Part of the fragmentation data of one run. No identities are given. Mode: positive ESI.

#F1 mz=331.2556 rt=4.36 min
pic 75.026 / 2; pic 77.006 / 1; pic 104.984 / 5; pic 105.983 / 1; pic 118.999 / 14; pic 120.000 / 2; pic 121.015 / 100; pic 122.015 / 14; pic 122.995 / 4; pic 123.012 / 9; pic 137.010 / 60; pic 138.010 / 7; pic 138.990 / 3; pic 139.008 / 4; pic 153.005 / 31; pic 154.005 / 4; pic 155.020 / 12; pic 156.020 / 2; pic 157.004 / 1; pic 171.016 / 20; pic 172.016 / 3; pic 173.012 / 2; pic 205.109 / 4; pic 206.113 / 1; pic 221.103 / 1; pic 223.121 / 2

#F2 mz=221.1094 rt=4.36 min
pic 61.010 / 10; pic 75.027 / 45; pic 79.055 / 12; pic 87.981 / 13; pic 100.938 / 56; pic 104.983 / 13; pic 107.001 / 13; pic 114.953 / 100; pic 115.004 / 17; pic 116.970 / 33; pic 118.949 / 29; pic 119.000 / 64; pic 120.997 / 11; pic 121.016 / 14; pic 122.995 / 18; pic 124.005 / 21; pic 132.964 / 71; pic 133.014 / 22; pic 135.012 / 11; pic 137.010 / 86; pic 138.988 / 11; pic 149.030 / 11; pic 150.975 / 31; pic 153.005 / 36; pic 168.985 / 17; pic 171.017 / 29; pic 191.002 / 24; pic 201.066 / 14

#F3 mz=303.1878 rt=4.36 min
pic 75.027 / 6; pic 77.005 / 2; pic 104.983 / 9; pic 118.999 / 38; pic 119.998 / 2; pic 121.015 / 100; pic 122.993 / 6; pic 132.942 / 2; pic 134.992 / 6; pic 135.031 / 2; pic 137.010 / 76; pic 138.989 / 5; pic 139.026 / 3; pic 139.077 / 2; pic 143.993 / 3; pic 148.936 / 2; pic 150.975 / 2; pic 151.027 / 3; pic 153.005 / 32; pic 154.005 / 3; pic 155.021 / 18; pic 156.999 / 3; pic 158.934 / 2; pic 166.947 / 5; pic 171.015 / 25; pic 176.943 / 3; pic 184.954 / 2; pic 204.938 / 2

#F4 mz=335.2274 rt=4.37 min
pic 77.006 / 19; pic 99.012 / 19; pic 105.018 / 28; pic 107.002 / 10; pic 121.015 / 43; pic 122.014 / 24; pic 123.011 / 52; pic 124.011 / 13; pic 132.962 / 9; pic 137.009 / 44; pic 138.008 / 11; pic 139.007 / 33; pic 145.102 / 10; pic 149.047 / 16; pic 153.003 / 33; pic 154.003 / 10; pic 155.002 / 26; pic 171.012 / 13; pic 171.067 / 10; pic 173.011 / 10; pic 174.018 / 9; pic 229.005 / 9; pic 277.183 / 8; pic 315.197 / 8; pic 317.208 / 19; pic 318.212 / 10; pic 319.226 / 10; pic 333.205 / 100

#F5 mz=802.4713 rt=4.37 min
pic 86.097 / 35; pic 89.059 / 50; pic 133.087 / 100; pic 134.090 / 21; pic 166.095 / 25; pic 173.130 / 22; pic 188.105 / 49; pic 210.119 / 59; pic 221.143 / 26; pic 232.132 / 70; pic 254.146 / 33; pic 276.153 / 38; pic 331.176 / 25; pic 419.222 / 26; pic 483.269 / 21; pic 523.775 / 21; pic 729.321 / 22; pic 756.339 / 21; pic 790.403 / 23; pic 791.478 / 30; pic 791.964 / 27; pic 792.473 / 25; pic 797.348 / 23; pic 798.427 / 36; pic 798.941 / 27; pic 799.974 / 97; pic 800.477 / 88; pic 800.709 / 20

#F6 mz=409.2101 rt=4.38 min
pic 69.045 / 30; pic 84.961 / 19; pic 132.964 / 17; pic 144.963 / 19; pic 162.979 / 18; pic 178.977 / 36; pic 196.973 / 25; pic 201.064 / 43; pic 202.069 / 13; pic 219.075 / 24; pic 229.058 / 88; pic 237.084 / 19; pic 241.093 / 14; pic 247.070 / 100; pic 248.075 / 20; pic 249.071 / 14; pic 265.081 / 58; pic 267.077 / 13; pic 283.093 / 15; pic 283.128 / 16; pic 285.094 / 30; pic 317.213 / 12; pic 391.193 / 40; pic 393.213 / 47; pic 393.295 / 28; pic 394.208 / 12; pic 407.202 / 33; pic 407.273 / 15

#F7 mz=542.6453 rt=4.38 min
pic 80.055 / 23; pic 87.046 / 13; pic 89.060 / 57; pic 102.069 / 22; pic 120.081 / 9; pic 124.082 / 35; pic 133.086 / 100; pic 144.078 / 68; pic 146.093 / 31; pic 155.098 / 11; pic 166.092 / 35; pic 168.108 / 8; pic 175.101 / 12; pic 177.115 / 58; pic 188.103 / 18; pic 190.124 / 8; pic 199.125 / 10; pic 210.115 / 8; pic 221.138 / 27; pic 231.101 / 10; pic 233.113 / 13; pic 265.166 / 9; pic 307.218 / 8; pic 341.079 / 9; pic 361.130 / 10; pic 381.180 / 8; pic 395.222 / 8; pic 539.326 / 20

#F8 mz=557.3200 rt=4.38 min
pic 89.060 / 33; pic 133.087 / 41; pic 134.092 / 11; pic 144.078 / 82; pic 166.092 / 35; pic 169.099 / 11; pic 177.112 / 23; pic 188.105 / 49; pic 210.118 / 15; pic 221.110 / 12; pic 221.144 / 21; pic 232.128 / 11; pic 251.168 / 13; pic 254.138 / 13; pic 291.200 / 14; pic 293.214 / 11; pic 305.163 / 22; pic 317.129 / 11; pic 343.175 / 14; pic 353.225 / 12; pic 375.201 / 11; pic 445.135 / 13; pic 447.129 / 13; pic 507.266 / 11; pic 554.619 / 81; pic 554.947 / 31; pic 555.308 / 100; pic 555.627 / 16

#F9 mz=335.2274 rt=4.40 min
pic 61.010 / 8; pic 77.005 / 9; pic 105.019 / 10; pic 107.086 / 8; pic 118.998 / 15; pic 121.014 / 42; pic 122.015 / 18; pic 123.012 / 55; pic 124.012 / 23; pic 131.054 / 9; pic 132.962 / 12; pic 137.009 / 50; pic 138.016 / 10; pic 139.008 / 38; pic 140.007 / 9; pic 149.048 / 16; pic 153.006 / 33; pic 154.002 / 9; pic 155.002 / 18; pic 155.019 / 13; pic 167.055 / 8; pic 171.015 / 9; pic 173.011 / 13; pic 174.958 / 10; pic 230.048 / 19; pic 277.180 / 9; pic 317.210 / 10; pic 333.206 / 100

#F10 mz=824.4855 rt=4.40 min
pic 86.097 / 18; pic 89.061 / 32; pic 115.089 / 21; pic 117.090 / 24; pic 129.068 / 21; pic 133.089 / 81; pic 166.094 / 18; pic 177.117 / 40; pic 188.100 / 17; pic 210.114 / 32; pic 221.141 / 41; pic 243.150 / 22; pic 264.164 / 19; pic 296.095 / 16; pic 299.163 / 19; pic 460.053 / 22; pic 482.189 / 17; pic 485.312 / 21; pic 539.228 / 19; pic 545.312 / 20; pic 618.747 / 17; pic 781.156 / 19; pic 791.414 / 17; pic 820.922 / 33; pic 821.341 / 19; pic 821.516 / 24; pic 821.985 / 100; pic 822.489 / 36

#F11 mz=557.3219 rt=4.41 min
pic 87.045 / 9; pic 89.060 / 57; pic 102.069 / 14; pic 124.081 / 31; pic 129.051 / 6; pic 131.070 / 11; pic 133.087 / 100; pic 144.078 / 27; pic 146.098 / 12; pic 166.088 / 13; pic 177.112 / 37; pic 188.106 / 15; pic 199.127 / 8; pic 210.118 / 11; pic 221.143 / 7; pic 232.135 / 10; pic 249.147 / 7; pic 251.129 / 6; pic 319.230 / 7; pic 329.150 / 8; pic 333.203 / 7; pic 343.171 / 9; pic 445.148 / 6; pic 539.269 / 7; pic 554.306 / 7; pic 554.622 / 7; pic 554.953 / 7; pic 555.314 / 69

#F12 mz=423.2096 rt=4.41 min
pic 69.045 / 5; pic 77.006 / 5; pic 81.070 / 6; pic 95.087 / 5; pic 101.062 / 6; pic 106.999 / 6; pic 107.085 / 5; pic 109.105 / 7; pic 116.006 / 21; pic 131.039 / 11; pic 140.045 / 6; pic 149.050 / 12; pic 158.053 / 23; pic 167.058 / 5; pic 180.977 / 6; pic 182.092 / 14; pic 191.096 / 23; pic 200.100 / 100; pic 201.098 / 17; pic 252.982 / 7; pic 261.092 / 5; pic 263.144 / 27; pic 272.153 / 8; pic 275.121 / 7; pic 367.176 / 6; pic 405.224 / 5; pic 407.269 / 7; pic 421.268 / 5

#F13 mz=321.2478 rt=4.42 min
pic 67.056 / 7; pic 77.006 / 16; pic 101.039 / 8; pic 105.070 / 9; pic 107.050 / 11; pic 114.953 / 12; pic 118.998 / 35; pic 119.998 / 9; pic 121.014 / 15; pic 134.992 / 15; pic 137.009 / 100; pic 138.009 / 13; pic 139.005 / 24; pic 151.022 / 8; pic 153.004 / 43; pic 154.003 / 10; pic 154.998 / 9; pic 155.020 / 12; pic 171.015 / 40; pic 174.953 / 9; pic 178.963 / 8; pic 180.973 / 15; pic 190.950 / 16; pic 196.972 / 20; pic 216.996 / 11; pic 226.974 / 8; pic 305.179 / 8; pic 319.225 / 17

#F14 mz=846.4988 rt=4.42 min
pic 87.046 / 27; pic 89.061 / 28; pic 133.086 / 22; pic 144.074 / 21; pic 157.094 / 29; pic 177.113 / 47; pic 188.107 / 34; pic 221.094 / 19; pic 221.137 / 26; pic 309.203 / 18; pic 353.218 / 15; pic 397.245 / 33; pic 460.155 / 17; pic 511.199 / 20; pic 522.217 / 16; pic 641.734 / 16; pic 653.373 / 15; pic 679.827 / 16; pic 686.716 / 18; pic 728.952 / 15; pic 745.293 / 18; pic 776.362 / 19; pic 813.380 / 17; pic 835.486 / 15; pic 835.986 / 21; pic 842.985 / 27; pic 843.993 / 100; pic 844.501 / 99

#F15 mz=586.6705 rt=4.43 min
pic 86.096 / 19; pic 89.060 / 38; pic 102.070 / 19; pic 133.087 / 49; pic 144.076 / 41; pic 166.090 / 100; pic 177.114 / 61; pic 188.105 / 74; pic 210.116 / 30; pic 222.148 / 16; pic 232.133 / 33; pic 235.794 / 17; pic 254.145 / 25; pic 263.160 / 16; pic 291.208 / 21; pic 293.215 / 17; pic 305.177 / 21; pic 307.192 / 17; pic 319.221 / 53; pic 321.242 / 21; pic 335.217 / 20; pic 337.227 / 19; pic 343.174 / 26; pic 583.278 / 19; pic 583.968 / 46; pic 584.301 / 48; pic 584.642 / 46; pic 584.977 / 34

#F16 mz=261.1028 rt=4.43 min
pic 75.027 / 25; pic 87.983 / 23; pic 88.989 / 19; pic 96.987 / 51; pic 97.996 / 22; pic 100.937 / 74; pic 104.983 / 19; pic 105.993 / 55; pic 107.001 / 50; pic 114.953 / 100; pic 114.997 / 59; pic 116.005 / 44; pic 116.969 / 90; pic 118.948 / 41; pic 118.999 / 72; pic 121.013 / 28; pic 122.995 / 28; pic 124.004 / 86; pic 125.005 / 18; pic 132.964 / 85; pic 134.979 / 30; pic 137.009 / 67; pic 150.975 / 33; pic 153.002 / 27; pic 155.022 / 17; pic 158.052 / 17; pic 171.015 / 19; pic 174.958 / 18

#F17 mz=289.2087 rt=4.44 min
pic 75.026 / 8; pic 104.983 / 16; pic 105.982 / 2; pic 106.980 / 1; pic 118.998 / 38; pic 119.998 / 5; pic 121.014 / 100; pic 122.014 / 12; pic 122.994 / 11; pic 123.010 / 6; pic 123.993 / 2; pic 137.009 / 74; pic 138.009 / 10; pic 138.989 / 7; pic 139.006 / 5; pic 139.988 / 1; pic 153.004 / 33; pic 154.005 / 4; pic 155.020 / 11; pic 156.021 / 2; pic 156.999 / 3; pic 171.015 / 18; pic 172.014 / 2

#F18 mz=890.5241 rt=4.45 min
pic 89.061 / 21; pic 116.072 / 14; pic 133.087 / 43; pic 144.077 / 17; pic 177.112 / 26; pic 217.112 / 17; pic 232.132 / 29; pic 298.172 / 14; pic 627.690 / 13; pic 651.375 / 13; pic 739.704 / 12; pic 786.906 / 12; pic 809.065 / 13; pic 809.405 / 13; pic 859.444 / 16; pic 869.417 / 14; pic 870.366 / 12; pic 880.029 / 15; pic 880.733 / 13; pic 880.887 / 18; pic 881.427 / 15; pic 886.466 / 15; pic 887.422 / 26; pic 887.482 / 31; pic 887.718 / 15; pic 888.021 / 83; pic 888.530 / 100; pic 889.022 / 60

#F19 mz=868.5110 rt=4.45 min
pic 133.086 / 86; pic 177.114 / 94; pic 276.169 / 34; pic 309.188 / 41; pic 357.142 / 78; pic 393.211 / 36; pic 395.227 / 55; pic 445.357 / 37; pic 470.232 / 49; pic 532.290 / 34; pic 609.729 / 34; pic 651.800 / 34; pic 665.350 / 35; pic 669.248 / 35; pic 729.363 / 38; pic 747.366 / 34; pic 761.833 / 34; pic 802.281 / 36; pic 814.079 / 41; pic 831.386 / 32; pic 844.447 / 39; pic 864.413 / 35; pic 864.463 / 47; pic 865.388 / 51; pic 866.013 / 97; pic 866.426 / 35; pic 866.506 / 100

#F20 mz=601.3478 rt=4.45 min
pic 89.060 / 23; pic 124.080 / 15; pic 131.073 / 13; pic 133.086 / 100; pic 144.077 / 64; pic 145.080 / 14; pic 166.090 / 49; pic 177.114 / 34; pic 188.105 / 37; pic 191.769 / 12; pic 210.116 / 31; pic 221.142 / 40; pic 232.131 / 29; pic 265.171 / 14; pic 293.212 / 17; pic 294.213 / 13; pic 305.173 / 18; pic 307.189 / 40; pic 309.208 / 12; pic 319.228 / 33; pic 321.239 / 17; pic 333.205 / 33; pic 335.218 / 34; pic 336.221 / 13; pic 598.646 / 34; pic 598.981 / 43; pic 599.314 / 56; pic 599.657 / 20

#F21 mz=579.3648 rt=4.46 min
pic 87.044 / 14; pic 89.060 / 60; pic 102.068 / 34; pic 111.073 / 16; pic 124.081 / 31; pic 131.070 / 8; pic 133.086 / 100; pic 146.095 / 19; pic 155.100 / 46; pic 168.105 / 8; pic 177.114 / 47; pic 199.125 / 7; pic 221.140 / 8; pic 243.150 / 9; pic 279.162 / 8; pic 293.207 / 16; pic 295.227 / 7; pic 307.193 / 10; pic 308.189 / 10; pic 321.234 / 8; pic 333.198 / 9; pic 335.217 / 15; pic 337.235 / 17; pic 353.225 / 7; pic 576.978 / 22; pic 577.247 / 13; pic 577.291 / 11; pic 577.326 / 13

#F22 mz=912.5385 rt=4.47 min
pic 75.041 / 14; pic 89.059 / 29; pic 133.084 / 60; pic 166.093 / 28; pic 177.114 / 15; pic 232.129 / 19; pic 343.262 / 15; pic 381.239 / 13; pic 452.311 / 11; pic 489.268 / 12; pic 705.371 / 13; pic 763.058 / 14; pic 764.998 / 12; pic 789.380 / 16; pic 800.205 / 13; pic 863.347 / 13; pic 902.022 / 34; pic 903.361 / 14; pic 908.975 / 14; pic 909.426 / 24; pic 910.034 / 78; pic 910.542 / 100; pic 911.032 / 67

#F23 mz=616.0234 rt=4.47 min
pic 89.058 / 18; pic 133.087 / 38; pic 144.077 / 75; pic 166.092 / 64; pic 177.110 / 36; pic 188.103 / 91; pic 210.118 / 84; pic 221.138 / 15; pic 235.792 / 24; pic 276.151 / 15; pic 305.171 / 57; pic 307.209 / 54; pic 308.216 / 22; pic 309.167 / 16; pic 319.224 / 100; pic 320.228 / 23; pic 321.240 / 69; pic 331.178 / 19; pic 333.205 / 57; pic 335.219 / 56; pic 336.223 / 16; pic 343.173 / 17; pic 349.197 / 23; pic 613.073 / 19; pic 613.321 / 77; pic 613.646 / 40; pic 613.986 / 33; pic 614.333 / 32

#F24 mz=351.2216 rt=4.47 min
pic 77.005 / 3; pic 104.983 / 6; pic 116.970 / 2; pic 118.998 / 13; pic 121.014 / 100; pic 122.014 / 13; pic 123.012 / 13; pic 137.008 / 64; pic 138.010 / 12; pic 139.000 / 5; pic 153.003 / 35; pic 154.004 / 8; pic 155.001 / 3; pic 155.019 / 10; pic 159.115 / 2; pic 162.981 / 3; pic 171.014 / 20; pic 172.013 / 4; pic 205.105 / 14; pic 206.108 / 5; pic 218.934 / 2; pic 221.101 / 3; pic 223.118 / 9; pic 239.112 / 2; pic 289.198 / 2; pic 291.158 / 4; pic 307.215 / 5; pic 349.196 / 23

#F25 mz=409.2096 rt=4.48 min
pic 69.045 / 16; pic 77.008 / 22; pic 84.960 / 68; pic 114.950 / 17; pic 132.963 / 20; pic 144.963 / 27; pic 153.008 / 21; pic 162.976 / 67; pic 191.094 / 16; pic 201.059 / 61; pic 216.992 / 25; pic 219.075 / 28; pic 221.115 / 18; pic 229.058 / 71; pic 237.083 / 40; pic 247.069 / 100; pic 248.072 / 19; pic 255.094 / 32; pic 265.079 / 85; pic 266.081 / 41; pic 283.094 / 29; pic 285.093 / 23; pic 307.246 / 21; pic 391.190 / 47; pic 391.274 / 16; pic 393.205 / 71; pic 393.290 / 63; pic 407.203 / 25

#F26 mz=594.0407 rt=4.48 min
pic 87.044 / 8; pic 89.060 / 32; pic 102.069 / 32; pic 120.083 / 6; pic 124.081 / 30; pic 133.086 / 100; pic 134.090 / 6; pic 146.094 / 19; pic 155.098 / 13; pic 166.089 / 8; pic 177.113 / 28; pic 199.123 / 7; pic 221.142 / 13; pic 283.180 / 7; pic 289.178 / 9; pic 293.210 / 12; pic 305.174 / 9; pic 307.189 / 13; pic 308.195 / 10; pic 309.200 / 13; pic 321.238 / 25; pic 333.200 / 6; pic 335.221 / 17; pic 337.235 / 10; pic 338.239 / 6; pic 397.238 / 8; pic 591.325 / 13; pic 591.653 / 11

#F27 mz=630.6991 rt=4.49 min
pic 86.096 / 12; pic 89.060 / 31; pic 133.086 / 72; pic 144.077 / 44; pic 166.092 / 28; pic 177.110 / 13; pic 188.105 / 25; pic 192.099 / 13; pic 199.125 / 13; pic 210.117 / 23; pic 221.135 / 11; pic 232.131 / 24; pic 254.143 / 19; pic 307.186 / 11; pic 319.222 / 21; pic 321.201 / 11; pic 321.238 / 16; pic 331.182 / 14; pic 332.187 / 11; pic 333.200 / 71; pic 334.202 / 13; pic 335.219 / 100; pic 336.225 / 29; pic 349.196 / 12; pic 359.167 / 19; pic 627.997 / 19; pic 628.337 / 23; pic 628.657 / 15

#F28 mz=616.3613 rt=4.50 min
pic 89.060 / 49; pic 124.081 / 29; pic 133.086 / 100; pic 144.076 / 43; pic 155.098 / 29; pic 166.088 / 16; pic 177.112 / 36; pic 188.102 / 15; pic 199.125 / 13; pic 221.137 / 22; pic 289.202 / 16; pic 293.207 / 16; pic 305.170 / 30; pic 307.192 / 37; pic 308.219 / 20; pic 319.223 / 62; pic 320.228 / 13; pic 321.240 / 41; pic 333.206 / 57; pic 334.205 / 21; pic 335.216 / 45; pic 336.222 / 13; pic 343.175 / 17; pic 349.206 / 14; pic 359.167 / 19; pic 434.298 / 16; pic 613.333 / 24; pic 614.343 / 12

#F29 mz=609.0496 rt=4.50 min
pic 80.053 / 11; pic 86.096 / 11; pic 87.044 / 17; pic 89.060 / 44; pic 102.067 / 23; pic 113.061 / 9; pic 124.081 / 27; pic 133.086 / 100; pic 146.094 / 9; pic 155.098 / 42; pic 168.106 / 12; pic 177.113 / 49; pic 188.108 / 10; pic 219.124 / 9; pic 221.137 / 16; pic 265.168 / 9; pic 305.242 / 9; pic 307.212 / 12; pic 309.202 / 20; pic 311.165 / 10; pic 319.219 / 10; pic 321.241 / 15; pic 325.185 / 10; pic 335.217 / 18; pic 337.233 / 14; pic 569.239 / 9; pic 605.988 / 11; pic 607.328 / 13

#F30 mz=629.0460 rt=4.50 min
pic 80.054 / 14; pic 87.042 / 12; pic 89.060 / 36; pic 102.068 / 22; pic 124.080 / 21; pic 133.085 / 100; pic 144.077 / 52; pic 146.092 / 29; pic 155.100 / 14; pic 166.089 / 86; pic 177.111 / 84; pic 188.103 / 63; pic 190.117 / 11; pic 221.137 / 35; pic 232.129 / 15; pic 254.144 / 31; pic 276.154 / 11; pic 287.140 / 13; pic 305.163 / 13; pic 319.220 / 18; pic 321.238 / 24; pic 333.199 / 54; pic 334.200 / 13; pic 335.215 / 63; pic 336.219 / 13; pic 349.194 / 14; pic 397.239 / 15; pic 627.273 / 12

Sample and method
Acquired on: maXis
Study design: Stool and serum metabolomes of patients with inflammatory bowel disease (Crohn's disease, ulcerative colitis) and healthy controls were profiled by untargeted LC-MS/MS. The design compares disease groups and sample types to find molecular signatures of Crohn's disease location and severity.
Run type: blank
Project: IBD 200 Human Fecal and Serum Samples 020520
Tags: human, fecal, IBD
